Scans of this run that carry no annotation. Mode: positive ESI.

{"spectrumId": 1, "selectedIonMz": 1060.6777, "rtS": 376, "masses": [243.1726,355.2824,453.3023,544.3291,567.3728,587.3027,667.4136,751.4825,809.5016,1060.6780], "heights": [0.009,0.012,0.019,0.012,0.009,0.009,0.018,0.013,0.008,1.000]}

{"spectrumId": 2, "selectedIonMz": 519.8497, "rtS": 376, "masses": [104.1126,118.1267,184.0751,184.1677,212.1648,269.1884,299.1689,340.2574,356.1897,368.2540], "heights": [0.083,0.064,1.000,0.067,0.192,0.223,0.058,0.062,0.065,0.109]}

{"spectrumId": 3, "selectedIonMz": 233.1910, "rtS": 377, "masses": [103.0600,107.0542,108.0576,121.0696,122.0712,135.0841,136.0871,149.0984,163.1148], "heights": [0.018,1.000,0.092,0.123,0.010,0.318,0.038,0.033,0.124]}

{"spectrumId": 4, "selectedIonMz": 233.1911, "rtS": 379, "masses": [107.0540,108.0574,121.0358,121.0676,123.0476,135.0835,147.0834,149.0891,163.1151,175.0737], "heights": [1.000,0.072,0.039,0.192,0.029,0.452,0.045,0.030,0.098,0.031]}

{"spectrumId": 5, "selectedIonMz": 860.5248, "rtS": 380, "masses": [256.1308,296.1964,355.1967,381.2497,440.2474,509.3098,612.4074,613.4075,626.4203,667.3788], "heights": [0.228,0.264,0.457,0.423,1.000,0.275,0.673,0.260,0.283,0.457]}

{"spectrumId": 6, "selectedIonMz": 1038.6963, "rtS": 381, "masses": [368.2536,369.2582,453.3065,454.3094,567.3485,666.4178,667.4175,751.4711,752.4763,808.4929], "heights": [0.728,0.176,1.000,0.266,0.480,0.505,0.224,0.601,0.228,0.291]}

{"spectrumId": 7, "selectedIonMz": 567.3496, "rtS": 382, "masses": [101.0768,114.0947,142.0901,214.1586,242.1508,270.1450,271.1495,341.2222,383.2295,564.6390], "heights": [0.202,0.114,0.253,0.099,0.109,1.000,0.110,0.049,0.189,0.046]}

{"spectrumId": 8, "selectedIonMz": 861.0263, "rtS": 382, "masses": [256.1305,296.1959,355.1971,381.2483,440.2504,626.4232,627.4241,653.3618,654.3645,809.4513], "heights": [0.246,0.273,0.457,0.367,0.711,1.000,0.341,0.597,0.215,0.263]}

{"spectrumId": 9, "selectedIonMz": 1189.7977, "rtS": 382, "masses": [270.1452,383.2283,384.2323,409.2797,482.2964,483.3019,567.3484,568.3509,569.3575,975.6290], "heights": [0.125,0.183,0.037,0.087,0.386,0.111,1.000,0.312,0.055,0.077]}

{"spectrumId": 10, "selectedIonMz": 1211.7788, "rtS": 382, "masses": [212.1013,353.2199,370.1992,455.2508,456.2596,783.3661,820.9570,1211.7792], "heights": [0.018,0.044,0.019,0.168,0.045,0.018,0.016,1.000]}

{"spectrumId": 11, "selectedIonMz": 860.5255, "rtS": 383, "masses": [256.1285,296.1968,355.1983,381.2482,440.2491,454.2695,509.3062,612.4079,626.4222,653.3612], "heights": [0.366,0.369,1.000,0.602,0.835,0.339,0.411,0.458,0.717,0.599]}

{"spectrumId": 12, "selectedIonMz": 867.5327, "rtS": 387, "masses": [256.1297,355.1975,381.2482,440.2498,441.2522,442.2641,454.2645,626.4228,627.4259,667.3773], "heights": [0.256,0.650,0.405,1.000,0.250,0.236,0.231,0.854,0.294,0.668]}

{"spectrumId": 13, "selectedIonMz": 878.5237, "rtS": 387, "masses": [256.1315,296.1957,355.1966,440.2503,441.2482,454.2613,648.4072,649.4091,667.3754,823.4722], "heights": [0.271,0.385,0.588,0.712,0.176,0.197,1.000,0.300,0.570,0.272]}

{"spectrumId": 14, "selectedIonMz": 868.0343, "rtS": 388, "masses": [256.1292,355.1979,381.2510,440.2509,441.2532,442.2637,454.2650,612.4066,626.4230,667.3755], "heights": [0.282,0.523,0.555,1.000,0.342,0.314,0.411,0.280,0.791,0.515]}

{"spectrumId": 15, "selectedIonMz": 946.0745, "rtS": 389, "masses": [341.1824,440.2560,454.2652,667.3785,752.4287,768.5010,769.5016,770.5029,837.4836,838.4894], "heights": [0.263,0.181,0.193,0.250,0.295,1.000,0.562,0.176,0.396,0.149]}

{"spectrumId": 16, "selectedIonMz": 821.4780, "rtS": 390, "masses": [142.0898,268.1667,271.1292,272.1331,353.2175,356.2156,384.2109,385.2143,469.2640,470.2679], "heights": [0.104,0.151,1.000,0.147,0.126,0.117,0.675,0.167,0.361,0.131]}

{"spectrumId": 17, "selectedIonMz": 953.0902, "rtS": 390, "masses": [355.1949,440.2473,441.2510,523.3218,653.3658,738.4150,768.5021,769.5024,790.4724,851.4919], "heights": [0.229,0.405,0.105,0.120,0.163,0.211,1.000,0.320,0.121,0.117]}

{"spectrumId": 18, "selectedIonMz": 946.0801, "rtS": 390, "masses": [341.1805,355.1980,454.2644,523.3248,667.3737,768.4993,769.4982,770.5087,837.4783,838.4929], "heights": [0.173,0.174,0.363,0.189,0.281,1.000,0.644,0.186,0.338,0.203]}

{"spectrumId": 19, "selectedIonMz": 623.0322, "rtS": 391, "masses": [393.9716,413.9771,415.9719,455.9870,475.9927,477.9886,540.0064,541.0062,558.0154,623.0325], "heights": [0.202,0.142,0.152,0.177,0.228,0.350,1.000,0.153,0.312,0.985]}

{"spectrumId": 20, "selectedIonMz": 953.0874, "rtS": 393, "masses": [355.1964,440.2480,523.3223,653.3618,738.4156,739.4154,768.4982,769.5005,770.5062,851.4976], "heights": [0.166,0.307,0.089,0.212,0.319,0.114,1.000,0.436,0.118,0.116]}

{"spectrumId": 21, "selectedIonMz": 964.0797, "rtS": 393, "masses": [355.1962,440.2503,441.2508,653.3622,738.4133,739.4160,768.5027,769.4931,790.4824,791.4850], "heights": [0.205,0.386,0.125,0.186,0.351,0.131,0.202,0.087,1.000,0.454]}

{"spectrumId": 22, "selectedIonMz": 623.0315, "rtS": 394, "masses": [393.9713,413.9761,415.9729,455.9869,475.9919,477.9895,540.0057,541.0098,558.0167,623.0321], "heights": [0.218,0.132,0.171,0.230,0.260,0.413,0.982,0.104,0.335,1.000]}

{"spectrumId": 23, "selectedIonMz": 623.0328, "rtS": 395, "masses": [393.9694,413.9751,415.9693,455.9860,475.9929,477.9895,540.0059,541.0099,558.0152,623.0322], "heights": [0.212,0.156,0.157,0.183,0.246,0.391,1.000,0.132,0.318,0.920]}

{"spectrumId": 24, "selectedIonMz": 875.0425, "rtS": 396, "masses": [256.1292,296.1964,355.1941,381.2493,442.2648,454.2637,455.2687,626.4225,627.4285,681.3989], "heights": [0.224,0.141,0.479,0.276,0.165,1.000,0.240,0.518,0.185,0.331]}

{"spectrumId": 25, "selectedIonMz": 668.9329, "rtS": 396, "masses": [212.1675,269.1838,299.1689,340.2612,356.1908,368.2544,369.2567,384.2281,453.3047,622.0290], "heights": [0.303,0.432,0.300,0.293,0.185,1.000,0.213,0.159,0.330,0.199]}

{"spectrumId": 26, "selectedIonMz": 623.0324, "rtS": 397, "masses": [331.9532,393.9695,413.9768,455.9877,475.9940,477.9891,540.0052,541.0065,558.0155,623.0311], "heights": [0.171,0.217,0.158,0.268,0.195,0.380,1.000,0.130,0.337,0.902]}

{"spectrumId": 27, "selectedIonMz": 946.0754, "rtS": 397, "masses": [341.1845,440.2507,454.2685,667.3832,738.4036,752.4338,768.4999,769.4890,770.4910,837.4882], "heights": [0.347,0.222,0.246,0.226,0.200,0.185,1.000,0.935,0.283,0.254]}

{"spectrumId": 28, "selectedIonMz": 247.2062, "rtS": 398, "masses": [107.0537,108.0602,124.0931,135.0842,136.0848,148.0942,149.1015,150.1022,163.1151,164.1155], "heights": [1.000,0.075,0.043,0.338,0.046,0.031,0.033,0.027,0.475,0.033]}

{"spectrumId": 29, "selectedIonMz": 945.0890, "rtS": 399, "masses": [282.1816,355.1952,440.2510,568.3007,653.3611,738.4266,739.4118,768.4975,769.4995,770.5010], "heights": [0.122,0.126,0.243,0.112,0.243,0.252,0.152,1.000,0.490,0.116]}

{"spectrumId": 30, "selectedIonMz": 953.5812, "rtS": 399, "masses": [355.1974,440.2498,490.3250,653.3633,738.4149,739.4180,769.4842,770.4870,771.4918,851.5005], "heights": [0.272,0.445,0.217,0.329,0.397,0.169,1.000,0.531,0.129,0.116]}

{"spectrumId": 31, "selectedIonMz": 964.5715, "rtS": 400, "masses": [355.1981,440.2486,441.2487,653.3611,738.4162,739.4127,769.4877,791.4645,792.4675,851.4973], "heights": [0.263,0.438,0.105,0.235,0.299,0.121,0.161,1.000,0.404,0.120]}

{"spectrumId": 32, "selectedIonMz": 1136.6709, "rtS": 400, "masses": [355.1964,356.1987,440.2496,441.2534,568.3021,653.3618,654.3657,738.4160,739.4184,851.5037], "heights": [0.558,0.162,1.000,0.278,0.179,0.621,0.247,0.944,0.291,0.237]}

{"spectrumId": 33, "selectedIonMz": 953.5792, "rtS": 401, "masses": [355.1993,440.2498,488.3130,490.3278,491.3229,524.2996,653.3625,738.4155,769.4854,770.4911], "heights": [0.353,0.553,0.292,0.606,0.146,0.185,0.360,0.493,1.000,0.501]}

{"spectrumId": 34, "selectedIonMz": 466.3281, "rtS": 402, "masses": [95.0934,98.9915,155.0148,294.3148,295.3181,312.3252,313.3265,392.2911,448.3112,466.3273], "heights": [0.028,0.090,0.066,1.000,0.261,0.224,0.056,0.053,0.025,0.039]}

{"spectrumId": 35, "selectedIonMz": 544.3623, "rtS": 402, "masses": [107.0886,134.0475,145.1076,155.0882,157.1036,173.0983,175.1126,187.1150,191.1069,377.3197], "heights": [0.217,0.218,0.271,0.182,0.517,1.000,0.690,0.281,0.248,0.200]}

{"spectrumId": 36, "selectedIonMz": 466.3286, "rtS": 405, "masses": [132.0829,140.0722,155.0127,183.0346,183.0838,294.3134,295.3184,312.3202,313.3285,314.3341], "heights": [0.060,0.066,0.065,0.072,0.061,1.000,0.173,0.237,0.078,0.061]}

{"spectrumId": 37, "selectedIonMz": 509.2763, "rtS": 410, "masses": [131.0867,164.9357,184.0715,256.3026,266.2612,377.3195,412.0776,453.1732,453.2256,509.2773], "heights": [0.041,0.045,0.152,0.108,0.047,0.050,0.044,0.050,0.064,1.000]}

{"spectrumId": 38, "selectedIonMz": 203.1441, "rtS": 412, "masses": [105.0778,107.0548,120.0613,121.0655,133.0682,135.0841,145.0688,146.0773,160.0887,203.1424], "heights": [0.081,1.000,0.114,0.068,0.165,0.289,0.055,0.073,0.052,0.085]}

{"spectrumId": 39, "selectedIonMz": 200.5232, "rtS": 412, "masses": [107.0539,109.0678,120.0627,123.0860,133.0660,135.0833,140.1472,148.0820,155.9778,161.0980], "heights": [1.000,0.066,0.097,0.069,0.234,0.407,0.137,0.074,0.078,0.086]}

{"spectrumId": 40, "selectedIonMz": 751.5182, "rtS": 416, "masses": [123.0894,126.0564,164.0133,184.0738,267.1225,284.3312,296.9888,341.3081,468.3845,751.5208], "heights": [0.032,0.019,0.022,0.117,0.021,0.036,0.024,0.019,0.019,1.000]}

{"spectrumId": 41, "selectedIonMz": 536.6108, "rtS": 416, "masses": [184.0740,255.0713,284.3209,321.2379,323.1387,341.3111,385.2656,439.0050,534.5905,536.6120], "heights": [0.024,0.014,0.035,0.014,0.015,0.014,0.015,0.019,0.037,1.000]}

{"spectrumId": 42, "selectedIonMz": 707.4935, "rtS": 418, "masses": [135.1200,138.0912,184.0752,192.0632,243.9967,377.2630,437.2012,526.4363,705.4893,707.4915], "heights": [0.032,0.027,0.227,0.026,0.027,0.029,0.032,0.027,0.028,1.000]}

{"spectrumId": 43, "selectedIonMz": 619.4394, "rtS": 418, "masses": [351.9616,393.9685,413.9747,415.9691,455.9883,475.9929,477.9888,540.0065,558.0171,619.4391], "heights": [0.077,0.131,0.119,0.114,0.146,0.135,0.257,0.699,0.216,1.000]}

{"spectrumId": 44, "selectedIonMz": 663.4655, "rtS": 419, "masses": [107.0901,180.1786,208.2063,336.3306,502.4957,503.4911,519.2535,520.5055,622.0292,663.4644], "heights": [0.035,0.048,0.276,0.048,0.237,0.048,0.043,0.144,0.081,1.000]}

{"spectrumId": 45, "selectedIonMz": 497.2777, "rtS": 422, "masses": [111.1199,125.1181,184.0736,237.1421,365.1664,385.1590,441.2160,442.2195,494.5609,497.2758], "heights": [0.017,0.015,0.025,0.016,0.020,0.027,0.418,0.139,0.071,1.000]}

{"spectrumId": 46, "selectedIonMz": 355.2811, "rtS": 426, "masses": [100.1180,117.0793,213.1174,282.3125,284.3301,296.3350,297.3392,338.3775,339.3808,355.2842], "heights": [0.056,0.019,0.019,0.033,0.027,0.095,0.024,1.000,0.207,0.076]}

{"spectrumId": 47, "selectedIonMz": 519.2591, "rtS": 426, "masses": [135.0454,177.0972,184.0729,206.1920,217.1561,251.0470,260.1165,307.1057,363.1692,519.2603], "heights": [0.031,0.029,0.164,0.025,0.027,0.042,0.027,0.041,0.067,1.000]}

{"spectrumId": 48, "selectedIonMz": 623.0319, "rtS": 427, "masses": [331.9531,393.9708,413.9747,415.9694,455.9877,475.9944,477.9877,540.0057,558.0168,623.0325], "heights": [0.119,0.209,0.131,0.158,0.200,0.196,0.362,1.000,0.314,0.925]}

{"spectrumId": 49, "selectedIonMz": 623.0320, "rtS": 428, "masses": [393.9696,413.9770,415.9734,455.9866,475.9919,477.9886,540.0065,541.0073,558.0154,623.0323], "heights": [0.262,0.158,0.146,0.219,0.262,0.423,1.000,0.155,0.337,0.800]}

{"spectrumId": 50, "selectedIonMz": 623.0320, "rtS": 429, "masses": [393.9706,413.9749,415.9703,455.9864,475.9923,477.9887,540.0061,541.0066,558.0190,623.0327], "heights": [0.225,0.155,0.144,0.212,0.219,0.434,1.000,0.119,0.315,0.900]}

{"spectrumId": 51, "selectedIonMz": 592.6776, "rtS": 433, "masses": [115.0798,119.0897,125.0023,140.9964,184.0746,271.2202,284.3446,340.3935,353.1761,592.6738], "heights": [0.021,0.018,0.020,0.019,0.085,0.020,0.018,0.018,0.018,1.000]}

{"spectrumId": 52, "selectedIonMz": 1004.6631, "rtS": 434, "masses": [758.5167,759.5174,759.5851,760.5110,944.6562,945.6536,1004.6662], "heights": [0.067,0.043,0.005,0.006,0.007,0.014,1.000]}

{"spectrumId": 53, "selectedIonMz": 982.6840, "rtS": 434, "masses": [255.1715,340.2596,346.2568,368.2527,369.2563,467.3228,468.3251,524.3436,525.3426,637.4287], "heights": [0.201,0.329,0.177,1.000,0.183,0.805,0.378,0.659,0.204,0.186]}

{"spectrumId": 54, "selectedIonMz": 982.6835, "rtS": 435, "masses": [255.1702,270.2205,340.2515,368.2520,369.2593,467.3236,468.3227,524.3435,525.3527,637.4366], "heights": [0.201,0.279,0.191,1.000,0.213,0.427,0.264,0.432,0.196,0.209]}

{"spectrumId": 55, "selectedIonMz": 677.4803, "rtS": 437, "masses": [115.0922,125.0058,133.0924,140.1134,163.1177,184.0751,185.0813,206.1890,577.4965,677.4825], "heights": [0.021,0.052,0.029,0.018,0.017,0.708,0.018,0.022,0.020,1.000]}

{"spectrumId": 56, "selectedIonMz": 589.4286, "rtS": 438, "masses": [175.0350,180.9587,203.0624,206.9986,208.2013,309.1179,326.2066,443.2561,496.0032,589.4290], "heights": [0.006,0.005,0.006,0.007,0.006,0.006,0.005,0.006,0.006,1.000]}

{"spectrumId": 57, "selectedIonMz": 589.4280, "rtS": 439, "masses": [171.0728,184.0838,203.0688,211.1293,235.0994,265.1395,284.3293,412.3767,587.5428,589.4294], "heights": [0.008,0.009,0.009,0.010,0.007,0.010,0.008,0.007,0.008,1.000]}

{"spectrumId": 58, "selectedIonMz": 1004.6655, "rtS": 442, "masses": [184.0787,206.1931,575.3817,758.4173,758.5140,759.5119,760.5093,760.5489,944.6443,1004.6635], "heights": [0.007,0.005,0.008,0.005,0.056,0.031,0.006,0.006,0.012,1.000]}

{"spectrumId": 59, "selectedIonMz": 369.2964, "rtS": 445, "masses": [145.1059,184.0769,233.1505,242.0564,283.2690,323.3332,324.3587,327.2309,367.2385,369.2952], "heights": [0.068,0.064,0.059,0.059,0.110,0.098,0.072,0.060,0.065,1.000]}

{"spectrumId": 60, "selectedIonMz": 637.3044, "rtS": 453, "masses": [147.1198,337.0233,393.0850,394.0904,469.1167,525.1797,526.1816,581.2418,582.2453,637.3044], "heights": [0.082,0.413,0.434,0.067,0.087,0.428,0.127,1.000,0.312,0.218]}

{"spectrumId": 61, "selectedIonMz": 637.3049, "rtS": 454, "masses": [147.1202,337.0235,393.0854,394.0886,469.1164,525.1794,526.1821,581.2422,582.2457,637.3049], "heights": [0.117,0.541,0.549,0.084,0.123,0.490,0.132,1.000,0.323,0.198]}

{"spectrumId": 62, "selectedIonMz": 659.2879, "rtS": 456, "masses": [149.1324,168.0668,206.1837,208.2052,336.3240,502.4966,503.5041,520.5052,521.5332,659.2886], "heights": [0.054,0.045,0.063,0.292,0.093,0.177,0.114,0.151,0.052,1.000]}

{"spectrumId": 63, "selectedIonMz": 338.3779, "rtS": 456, "masses": [125.0032,182.0975,182.1510,184.0771,194.1861,207.1438,295.1729,336.3560,338.3769], "heights": [0.035,0.032,0.034,0.099,0.033,0.048,0.062,0.032,1.000]}

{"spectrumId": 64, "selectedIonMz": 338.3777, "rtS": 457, "masses": [148.0895,163.1241,184.0740,190.1031,190.1607,194.1893,206.1927,252.0932,336.3463,338.3784], "heights": [0.049,0.045,0.077,0.041,0.034,0.089,0.059,0.044,0.047,1.000]}

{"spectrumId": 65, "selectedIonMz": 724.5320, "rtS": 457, "masses": [138.0600,146.9843,184.0726,337.2711,338.2780,388.2549,540.4703,541.4766,664.4658,665.4751], "heights": [0.093,0.271,0.679,1.000,0.186,0.099,0.833,0.343,0.413,0.187]}

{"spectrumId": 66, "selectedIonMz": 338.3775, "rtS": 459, "masses": [107.0156,123.0877,145.1066,182.1923,184.0774,194.1980,215.1851,322.3336,336.3609,338.3776], "heights": [0.034,0.036,0.040,0.039,0.049,0.036,0.035,0.034,0.049,1.000]}

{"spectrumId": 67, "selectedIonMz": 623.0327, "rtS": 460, "masses": [331.9525,393.9690,413.9755,415.9697,455.9851,475.9936,477.9882,540.0059,558.0169,623.0332], "heights": [0.125,0.204,0.162,0.149,0.201,0.252,0.448,1.000,0.325,0.886]}

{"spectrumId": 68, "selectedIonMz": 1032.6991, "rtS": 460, "masses": [96.0618,211.1420,409.2714,518.3644,685.1127,725.5444,758.5128,816.5391,962.5816,1032.7090], "heights": [0.095,0.057,0.063,0.059,0.057,0.056,0.060,0.069,0.056,1.000]}

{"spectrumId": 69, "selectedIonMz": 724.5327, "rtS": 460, "masses": [123.1212,146.9866,184.0765,185.0780,337.2740,338.2744,388.2557,540.4733,541.4807,664.4656], "heights": [0.131,0.315,0.668,0.156,1.000,0.261,0.146,0.921,0.344,0.348]}

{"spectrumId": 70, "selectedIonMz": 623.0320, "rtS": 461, "masses": [331.9544,393.9707,415.9723,455.9870,475.9948,477.9880,540.0057,541.0096,558.0161,623.0319], "heights": [0.113,0.262,0.123,0.175,0.204,0.380,0.981,0.144,0.329,1.000]}

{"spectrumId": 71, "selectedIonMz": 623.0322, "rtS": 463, "masses": [331.9535,393.9674,413.9743,415.9727,455.9851,475.9919,477.9881,540.0049,558.0161,623.0320], "heights": [0.121,0.233,0.130,0.158,0.211,0.202,0.377,0.997,0.265,1.000]}

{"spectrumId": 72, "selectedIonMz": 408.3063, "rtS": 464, "masses": [108.0502,136.0747,150.0905,164.1069,178.1231,192.1387,206.1530,222.1841,248.1613,250.1772], "heights": [0.091,0.117,0.166,0.203,0.298,0.237,0.245,0.103,0.254,1.000]}

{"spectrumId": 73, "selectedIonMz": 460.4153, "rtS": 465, "masses": [131.0551,137.0611,145.0680,149.0626,151.0780,159.0828,163.0776,177.0929,443.3861,460.4178], "heights": [0.140,0.156,0.121,1.000,0.587,0.176,0.771,0.255,0.191,0.440]}

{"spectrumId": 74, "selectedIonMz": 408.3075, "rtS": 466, "masses": [145.1089,161.0993,173.0960,175.1107,187.1026,191.1083,192.1344,250.1817,327.2230,393.3217], "heights": [0.133,0.066,0.393,0.191,0.067,1.000,0.102,0.160,0.070,0.117]}

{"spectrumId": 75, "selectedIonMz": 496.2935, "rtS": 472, "masses": [124.1185,140.0738,176.1273,182.0992,206.0724,242.2810,314.9832,492.7624,494.5656,496.2918], "heights": [0.038,0.041,0.037,0.038,0.042,0.055,0.043,0.040,1.000,0.521]}

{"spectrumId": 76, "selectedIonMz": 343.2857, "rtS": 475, "masses": [125.0022,184.0746,185.0794,206.1917,208.2047,209.2112,236.2416,312.3203,324.3264,341.3929], "heights": [0.084,1.000,0.055,0.289,0.352,0.072,0.038,0.088,0.038,0.112]}

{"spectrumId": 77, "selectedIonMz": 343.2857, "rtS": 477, "masses": [105.0771,125.0054,184.0752,185.0820,206.1634,206.1927,208.2071,209.2115,312.3252,341.4008], "heights": [0.018,0.038,1.000,0.067,0.021,0.184,0.462,0.070,0.020,0.048]}

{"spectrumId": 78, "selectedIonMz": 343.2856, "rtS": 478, "masses": [125.0042,126.0093,184.0750,185.0774,206.1921,208.2075,209.2104,312.3285,340.3848,341.3941], "heights": [0.115,0.025,1.000,0.076,0.175,0.480,0.120,0.043,0.025,0.063]}

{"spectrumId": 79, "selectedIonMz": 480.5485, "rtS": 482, "masses": [108.0980,163.0220,184.0755,207.1339,228.2688,256.3000,284.3324,337.3318,478.5274,480.5487], "heights": [0.013,0.013,0.012,0.012,0.021,0.027,0.032,0.012,0.020,1.000]}

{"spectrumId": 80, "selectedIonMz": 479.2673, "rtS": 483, "masses": [95.0917,107.9714,123.0494,140.1496,163.0763,186.0652,228.2625,256.3061,284.3287,479.2663], "heights": [0.040,0.027,0.027,0.020,0.022,0.020,0.020,0.049,0.060,1.000]}

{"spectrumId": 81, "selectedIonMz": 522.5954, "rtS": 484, "masses": [184.0720,239.2396,267.2694,268.2973,270.3210,284.3345,296.3301,479.2643,520.5895,522.5970], "heights": [0.036,0.034,0.024,0.045,0.043,0.028,0.056,0.050,0.062,1.000]}

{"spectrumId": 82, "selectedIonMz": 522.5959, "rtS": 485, "masses": [166.1616,184.0744,239.2305,267.2715,268.3017,270.3148,296.3281,506.5681,520.5831,522.5974], "heights": [0.020,0.073,0.026,0.049,0.067,0.049,0.047,0.037,0.071,1.000]}

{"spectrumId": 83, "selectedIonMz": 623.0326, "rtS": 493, "masses": [393.9696,413.9750,415.9713,455.9882,475.9935,477.9890,540.0063,558.0184,620.7051,623.0330], "heights": [0.218,0.105,0.133,0.187,0.177,0.382,0.957,0.293,0.152,1.000]}

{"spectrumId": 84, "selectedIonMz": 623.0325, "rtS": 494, "masses": [331.9535,393.9703,413.9743,415.9737,455.9856,475.9923,477.9892,540.0052,558.0156,623.0317], "heights": [0.124,0.218,0.139,0.141,0.183,0.246,0.364,1.000,0.337,0.980]}

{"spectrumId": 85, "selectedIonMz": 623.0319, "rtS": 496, "masses": [393.9703,413.9758,415.9716,455.9877,475.9925,477.9893,540.0067,558.0175,620.7075,623.0317], "heights": [0.200,0.133,0.152,0.230,0.198,0.370,1.000,0.319,0.176,0.914]}

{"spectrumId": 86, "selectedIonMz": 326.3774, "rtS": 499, "masses": [116.1135,139.9998,178.1602,184.0732,185.0731,206.1840,284.3334,285.3341,324.3275,326.3783], "heights": [0.042,0.028,0.080,0.045,0.036,0.048,0.109,0.032,0.090,1.000]}

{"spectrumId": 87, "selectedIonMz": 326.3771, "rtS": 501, "masses": [97.1063,102.0981,116.1103,184.0751,200.2000,282.3173,284.2946,285.2976,324.3297,326.3770], "heights": [0.080,0.062,0.034,0.052,0.036,0.044,0.494,0.141,0.041,1.000]}

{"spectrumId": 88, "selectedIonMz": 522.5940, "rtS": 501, "masses": [184.0737,267.2645,268.3021,270.3144,271.3161,284.3350,296.3295,506.5640,520.5786,522.5955], "heights": [0.024,0.029,0.061,0.052,0.017,0.016,0.055,0.023,0.040,1.000]}

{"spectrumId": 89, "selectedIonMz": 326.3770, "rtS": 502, "masses": [102.0993,116.1133,147.0816,175.1461,178.1641,184.0791,284.2960,285.3040,324.3217,326.3767], "heights": [0.045,0.035,0.033,0.036,0.047,0.150,1.000,0.207,0.139,0.798]}

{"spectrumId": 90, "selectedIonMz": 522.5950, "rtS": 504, "masses": [184.0768,239.2440,267.2701,268.3022,270.3156,271.3177,296.3312,506.5639,520.5768,522.5943], "heights": [0.033,0.020,0.024,0.055,0.046,0.021,0.060,0.037,0.046,1.000]}

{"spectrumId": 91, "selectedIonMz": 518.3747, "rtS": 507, "masses": [249.0674,305.1296,306.1333,361.1914,362.1941,363.1989,417.2537,418.2578,473.3163,474.3214], "heights": [0.057,0.292,0.053,1.000,0.230,0.028,0.417,0.102,0.126,0.048]}

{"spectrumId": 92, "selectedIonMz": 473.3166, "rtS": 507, "masses": [249.0678,250.0711,305.1295,306.1333,361.1916,362.1951,363.1964,417.2541,418.2579,473.3171], "heights": [0.275,0.038,0.613,0.101,1.000,0.221,0.020,0.139,0.033,0.019]}

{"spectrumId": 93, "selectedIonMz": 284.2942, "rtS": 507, "masses": [95.0924,97.1069,98.1028,140.1485,182.1933,210.2253,238.2505,266.2831,267.2849,284.2937], "heights": [0.014,0.024,0.018,0.015,0.013,0.018,0.010,0.172,0.043,1.000]}

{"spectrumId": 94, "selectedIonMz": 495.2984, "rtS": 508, "masses": [240.2683,242.2807,256.2956,268.2990,296.3304,492.5495,495.2987], "heights": [0.007,0.007,0.009,0.010,0.006,0.010,1.000]}

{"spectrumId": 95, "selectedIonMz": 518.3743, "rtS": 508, "masses": [249.0690,305.1302,306.1352,361.1916,362.1945,363.1979,417.2538,418.2569,473.3167,474.3196], "heights": [0.075,0.314,0.050,1.000,0.235,0.043,0.352,0.097,0.104,0.036]}

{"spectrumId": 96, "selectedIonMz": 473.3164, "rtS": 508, "masses": [147.1213,249.0676,250.0695,305.1296,306.1341,361.1915,362.1945,363.2000,417.2508,418.2583], "heights": [0.031,0.300,0.017,0.577,0.114,1.000,0.202,0.036,0.127,0.034]}

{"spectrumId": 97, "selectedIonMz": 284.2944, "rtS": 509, "masses": [97.1065,98.1038,109.1087,110.1062,154.1625,196.2118,252.2671,266.2834,267.2852,284.2940], "heights": [0.037,0.035,0.044,0.016,0.016,0.022,0.019,0.233,0.048,1.000]}

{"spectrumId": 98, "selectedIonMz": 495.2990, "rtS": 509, "masses": [130.0535,242.2848,268.3025,272.2987,285.3360,296.3319,350.3358,492.5431,493.5417,495.2977], "heights": [0.040,0.051,0.056,0.041,0.042,0.046,0.092,0.087,0.044,1.000]}

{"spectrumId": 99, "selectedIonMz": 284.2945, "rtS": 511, "masses": [95.0901,97.1059,98.1021,112.1178,224.2395,238.2539,266.2450,266.2836,267.2889,284.2942], "heights": [0.017,0.018,0.035,0.017,0.014,0.015,0.011,0.198,0.044,1.000]}

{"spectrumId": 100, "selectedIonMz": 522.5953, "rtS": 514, "masses": [239.2349,256.2988,267.2654,268.2997,270.3112,284.3295,296.3317,506.5627,520.5811,522.5959], "heights": [0.050,0.018,0.041,0.055,0.047,0.021,0.050,0.019,0.034,1.000]}

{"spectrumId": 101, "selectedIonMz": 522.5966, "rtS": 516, "masses": [184.0724,239.2348,267.2685,268.2959,270.3147,271.3106,296.3333,506.5636,520.5800,522.5940], "heights": [0.021,0.011,0.014,0.036,0.061,0.011,0.033,0.017,0.055,1.000]}

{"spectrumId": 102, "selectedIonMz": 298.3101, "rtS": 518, "masses": [107.0888,121.1045,123.0886,135.1229,149.1463,184.8912,280.2990,283.0351,295.2896,298.3092], "heights": [0.021,0.023,0.015,0.033,0.027,0.029,0.032,0.015,0.018,1.000]}

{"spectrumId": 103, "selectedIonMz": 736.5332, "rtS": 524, "masses": [164.0151,184.0760,203.0577,236.1502,354.4181,474.3830,575.4974,597.4928,678.4900,736.5344], "heights": [0.013,0.070,0.011,0.010,0.010,0.012,0.018,0.022,0.011,1.000]}

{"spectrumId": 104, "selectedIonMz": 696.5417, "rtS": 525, "masses": [146.9852,178.1632,206.1911,207.1923,234.2220,235.2268,514.4496,516.4745,517.4753,518.4982], "heights": [0.031,0.219,1.000,0.193,0.167,0.032,0.033,0.151,0.065,0.046]}

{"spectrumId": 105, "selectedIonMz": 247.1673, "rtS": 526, "masses": [107.0676,109.0617,124.0914,125.0921,148.0879,165.1118,189.1142,206.1413,219.0601,230.1384], "heights": [0.137,0.084,1.000,0.057,0.366,0.083,0.172,0.166,0.060,0.062]}

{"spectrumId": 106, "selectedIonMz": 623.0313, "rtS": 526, "masses": [393.9720,413.9764,415.9698,455.9878,475.9933,477.9878,540.0048,558.0154,620.7054,623.0328], "heights": [0.196,0.134,0.114,0.201,0.234,0.349,0.944,0.311,0.355,1.000]}

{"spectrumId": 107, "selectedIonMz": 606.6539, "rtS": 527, "masses": [267.2667,268.2638,296.3253,323.3310,352.3962,353.3943,575.3871,588.6443,604.6554,606.6544], "heights": [0.037,0.021,0.061,0.050,0.047,0.023,0.023,0.027,0.041,1.000]}

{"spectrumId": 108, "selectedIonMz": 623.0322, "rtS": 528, "masses": [393.9696,413.9760,455.9860,475.9933,477.9891,540.0054,541.0101,558.0163,620.7059,623.0323], "heights": [0.221,0.171,0.224,0.222,0.414,1.000,0.142,0.391,0.389,0.938]}

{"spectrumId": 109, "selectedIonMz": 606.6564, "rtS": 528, "masses": [267.2706,284.3318,296.3305,323.3376,326.3755,352.3938,590.6583,604.6230,604.6714,606.6550], "heights": [0.054,0.025,0.060,0.046,0.042,0.065,0.038,0.033,0.036,1.000]}

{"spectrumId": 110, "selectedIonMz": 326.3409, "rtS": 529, "masses": [110.1005,139.0926,144.1021,180.1731,184.0753,184.1475,284.3183,308.1159,324.3246,326.3414], "heights": [0.013,0.014,0.013,0.014,0.011,0.012,0.013,0.011,0.030,1.000]}

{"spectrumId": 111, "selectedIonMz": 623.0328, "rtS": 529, "masses": [393.9718,413.9749,415.9703,455.9855,475.9928,477.9909,540.0054,558.0170,620.7052,623.0330], "heights": [0.190,0.154,0.171,0.175,0.226,0.356,0.958,0.328,0.420,1.000]}

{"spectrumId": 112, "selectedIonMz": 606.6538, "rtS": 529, "masses": [267.2676,284.3278,296.3288,323.3326,324.3324,340.3984,352.3911,590.6631,604.6856,606.6556], "heights": [0.031,0.021,0.082,0.043,0.026,0.025,0.029,0.039,0.029,1.000]}

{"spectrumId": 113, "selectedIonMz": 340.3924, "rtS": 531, "masses": [184.0740,338.3411,340.3925], "heights": [0.009,0.048,1.000]}

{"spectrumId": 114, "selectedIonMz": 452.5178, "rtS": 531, "masses": [200.2416,228.2650,270.2892,282.3143,284.3352,300.3248,301.3277,352.3604,450.5005,452.5164], "heights": [0.039,0.030,0.015,0.046,0.025,0.601,0.076,0.019,0.015,1.000]}

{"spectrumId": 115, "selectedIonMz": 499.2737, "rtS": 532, "masses": [95.0856,123.0468,190.0362,268.2943,296.3353,356.3894,361.2349,496.5497,497.5482,499.2727], "heights": [0.048,0.050,0.060,0.095,0.094,0.073,0.058,0.166,0.107,1.000]}

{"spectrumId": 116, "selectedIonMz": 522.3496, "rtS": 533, "masses": [111.1187,190.9082,239.2311,268.3017,270.3177,272.2944,296.3337,354.4047,506.5534,520.5819], "heights": [0.179,0.164,0.148,0.479,0.482,0.122,0.313,0.142,0.126,1.000]}

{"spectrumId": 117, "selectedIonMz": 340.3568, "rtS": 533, "masses": [102.0966,116.1112,158.1565,172.1715,200.2023,214.2175,242.2461,256.2639,338.3416,340.3566], "heights": [0.030,0.013,0.007,0.007,0.008,0.011,0.008,0.008,0.027,1.000]}

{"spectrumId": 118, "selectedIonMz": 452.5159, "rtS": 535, "masses": [184.2180,200.2344,239.2359,256.3027,282.3145,283.3170,284.3313,300.3267,301.3262,452.5188], "heights": [0.016,0.021,0.015,0.030,0.034,0.028,0.020,0.498,0.052,1.000]}

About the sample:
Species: Trachymyrmex septentrionalis
Mass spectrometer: impact
Extract: dichloromethane-methanol 2:1
Treatment: Trichoderma sp. JKS1879
Material: ant
Study: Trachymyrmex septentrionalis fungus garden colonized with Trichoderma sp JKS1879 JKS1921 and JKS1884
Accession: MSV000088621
